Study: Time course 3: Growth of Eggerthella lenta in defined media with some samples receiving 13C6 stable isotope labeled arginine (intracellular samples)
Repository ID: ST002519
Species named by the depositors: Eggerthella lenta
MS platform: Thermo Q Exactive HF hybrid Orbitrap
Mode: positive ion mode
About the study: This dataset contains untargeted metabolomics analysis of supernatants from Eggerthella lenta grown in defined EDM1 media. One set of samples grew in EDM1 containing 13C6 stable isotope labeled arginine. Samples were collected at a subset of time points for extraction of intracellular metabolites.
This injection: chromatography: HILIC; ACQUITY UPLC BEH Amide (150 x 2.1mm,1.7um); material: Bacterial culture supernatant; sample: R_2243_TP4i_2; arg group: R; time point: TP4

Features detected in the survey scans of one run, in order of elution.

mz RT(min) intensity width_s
215.0807 10.96 1.2e5 6
213.2078 10.96 1.2e5 9
121.9663 10.96 8.2e4 17
78.0423 10.96 6.9e4 13
196.2225 10.96 6.2e4 6
105.9540 10.96 6.1e4 18
287.8891 10.96 4.4e4 16
220.1705 10.96 3.9e4 15
101.0792 10.97 1.5e5 72
214.1225 10.98 7.4e4 3
584.8599 10.99 5.6e4 3
106.0500 10.99 4.2e4 9
198.1770 11.00 2.3e5 12
196.1616 11.00 2.3e5 20
158.0213 11.00 5.9e4 4
215.1502 11.00 4.0e4 11
74.0602 11.01 2.7e5 7
197.1679 11.01 7.2e4 10
562.8460 11.03 4.2e4 13
303.8843 11.04 1.6e5 6
494.8128 11.04 1.3e5 3
126.0552 11.04 1.0e5 36
198.1959 11.04 6.5e4 3
199.9879 11.04 5.5e4 3
355.8560 11.04 4.5e4 21
218.0845 11.04 4.1e4 18
60.0446 11.05 4.7e5 11
125.9864 11.06 6.7e5 31
540.8335 11.06 4.6e4 10
72.0810 11.07 4.2e5 6
84.9598 11.09 5.2e5 30
214.0707 11.09 4.8e5 3
214.0333 11.09 4.1e5 10
113.9639 11.09 2.7e5 45
159.0267 11.09 5.4e4 11
606.3709 11.09 4.2e4 11
196.1546 11.10 8.6e4 10
215.0773 11.10 5.0e4 9
61.0399 11.11 3.1e5 13
74.0602 11.11 2.2e5 5
103.9557 11.11 8.4e4 3
106.0499 11.11 4.3e4 5
132.1046 11.12 6.5e4 13
72.0810 11.13 4.3e5 5
158.0242 11.14 1.5e5 7
120.1036 11.16 4.6e5 69
214.0603 11.16 1.5e5 19
196.1560 11.16 7.3e4 7
114.0664 11.17 1.6e5 37
102.0915 11.17 1.1e5 40
105.9539 11.17 6.9e4 5
196.1191 11.17 6.0e4 52
155.1181 11.17 4.5e4 36
106.0497 11.17 3.9e4 5
196.1799 11.18 1.7e5 15
215.0731 11.18 4.5e4 4
159.0264 11.18 4.2e4 3
60.0446 11.19 5.3e5 9
215.1036 11.19 1.4e5 14
215.1042 11.19 1.4e5 29
231.1300 11.19 7.7e4 18
86.0602 11.20 3.8e5 12
74.0602 11.20 2.8e5 9
70.0653 11.20 2.5e5 24
214.2136 11.20 4.7e4 9
118.0883 11.20 4.5e4 14
90.0551 11.21 6.1e5 13
88.0758 11.21 2.4e5 4
214.0493 11.21 1.1e5 7
214.1335 11.21 9.4e4 5
218.1535 11.21 5.4e4 106
195.1228 11.21 4.7e4 12
159.0262 11.21 4.3e4 5
95.0493 11.22 6.3e5 15
196.1493 11.22 5.0e4 9
228.2319 11.22 3.9e4 16
86.0601 11.23 3.7e5 3
214.0307 11.23 3.7e5 7
214.0443 11.23 8.1e4 13
214.1396 11.24 7.9e4 7
105.0449 11.25 2.6e5 41
214.1486 11.26 3.8e5 15
90.0551 11.29 5.5e5 7
198.1960 11.30 7.6e4 9
86.0602 11.32 4.2e5 8
197.1682 11.32 8.0e4 22
141.1025 11.32 6.4e4 24
216.0734 11.33 6.5e4 9
215.0739 11.35 4.4e4 5
214.1260 11.36 8.8e4 3
119.0856 11.36 7.5e4 20
213.9683 11.36 4.8e4 9
106.0490 11.36 4.4e4 12
196.1657 11.38 4.4e5 6
231.1109 11.38 2.1e5 6
114.0663 11.38 1.4e5 5
74.0602 11.39 3.0e5 10
231.1300 11.39 7.5e4 7
144.0657 11.40 2.3e5 59
213.2073 11.40 1.1e5 15
112.0758 11.40 7.3e4 42
119.0857 11.40 7.1e4 6
214.2042 11.40 6.6e4 29
97.9689 11.41 3.2e5 16
61.0399 11.41 2.8e5 13
197.1683 11.41 8.8e4 15
196.1201 11.41 5.9e4 17
159.0266 11.41 4.7e4 14
215.0366 11.41 4.5e4 19
78.0422 11.43 6.9e4 6
214.1301 11.44 9.0e4 5
106.0500 11.45 6.4e4 5
195.1231 11.45 4.5e4 11
86.0601 11.46 4.2e5 9
214.1256 11.46 1.2e5 2
102.0914 11.46 1.1e5 10
139.0504 11.46 4.0e4 25
88.0758 11.49 2.8e5 15
214.0447 11.49 7.9e4 11
227.2196 11.49 3.9e4 11
215.1052 11.50 1.4e5 17
231.1301 11.50 8.1e4 14
90.0551 11.51 6.3e5 11
60.0446 11.51 5.3e5 14
74.0602 11.51 3.2e5 4
195.1230 11.51 4.4e4 9
215.0735 11.51 3.9e4 7
196.1550 11.52 8.7e4 13
113.9638 11.53 2.7e5 20
214.9719 11.53 2.2e5 7
132.1048 11.53 6.5e4 7
196.1872 11.53 5.4e4 8
584.8597 11.53 5.4e4 11
132.1079 11.53 5.0e4 13
518.3181 11.53 4.1e4 18
214.1122 11.54 3.1e5 9
119.0856 11.54 7.1e4 7
200.0744 11.54 6.5e4 11
196.1800 11.55 1.7e5 42
214.1090 11.57 4.1e5 9
61.0398 11.57 2.7e5 4
78.0422 11.59 5.7e4 4
195.1231 11.59 4.2e4 7
60.0446 11.61 5.3e5 3
197.1683 11.61 6.3e4 5
230.0857 11.62 4.4e4 8
214.1508 11.63 2.3e5 4
119.0856 11.64 7.3e4 7
214.1467 11.65 4.1e5 17
213.9676 11.65 5.8e4 13
159.0267 11.65 5.5e4 13
606.3705 11.65 4.4e4 16
304.8928 11.65 4.2e4 11
89.0420 11.65 4.2e4 46
103.9557 11.66 1.6e5 10
78.0422 11.66 6.3e4 5
132.1045 11.66 4.3e4 3
213.9756 11.67 6.2e4 33
120.1036 11.69 4.9e5 43
86.0601 11.69 4.9e5 9
60.0446 11.69 4.8e5 4
74.0602 11.69 4.1e5 9
70.0653 11.69 2.4e5 13
114.0663 11.69 1.5e5 23
106.0498 11.69 4.8e4 10
170.1176 11.69 4.0e4 7
215.0807 11.70 9.2e4 5
197.1681 11.70 7.8e4 18
562.8462 11.70 4.7e4 6
215.1510 11.70 4.6e4 34
118.0889 11.70 4.0e4 9
200.1641 11.73 4.4e4 20
214.0351 11.74 3.1e5 3
214.0671 11.74 3.1e5 6
214.2065 11.74 6.4e4 6
196.1491 11.74 5.0e4 7
60.0446 11.75 5.8e5 5
86.0602 11.75 4.7e5 6
61.0399 11.76 3.9e5 4
198.1815 11.76 1.4e5 6
214.0499 11.76 7.1e4 5
196.1834 11.76 5.3e4 3
146.9805 11.78 5.2e5 20
196.1211 11.78 6.3e4 7
214.0314 11.79 4.0e5 9
113.9638 11.79 2.6e5 8
105.0449 11.79 2.4e5 37
119.0856 11.79 8.2e4 9
606.3707 11.79 4.1e4 10
198.1770 11.80 2.7e5 40
216.0810 11.80 1.3e5 11
196.1561 11.80 8.0e4 7
215.0770 11.80 5.7e4 13
159.0267 11.80 5.3e4 10
60.0447 11.81 5.1e5 4
196.1806 11.81 1.9e5 22
231.1302 11.81 9.8e4 9
158.0349 11.81 6.0e4 9
196.1869 11.81 4.8e4 11
215.1509 11.81 4.8e4 5
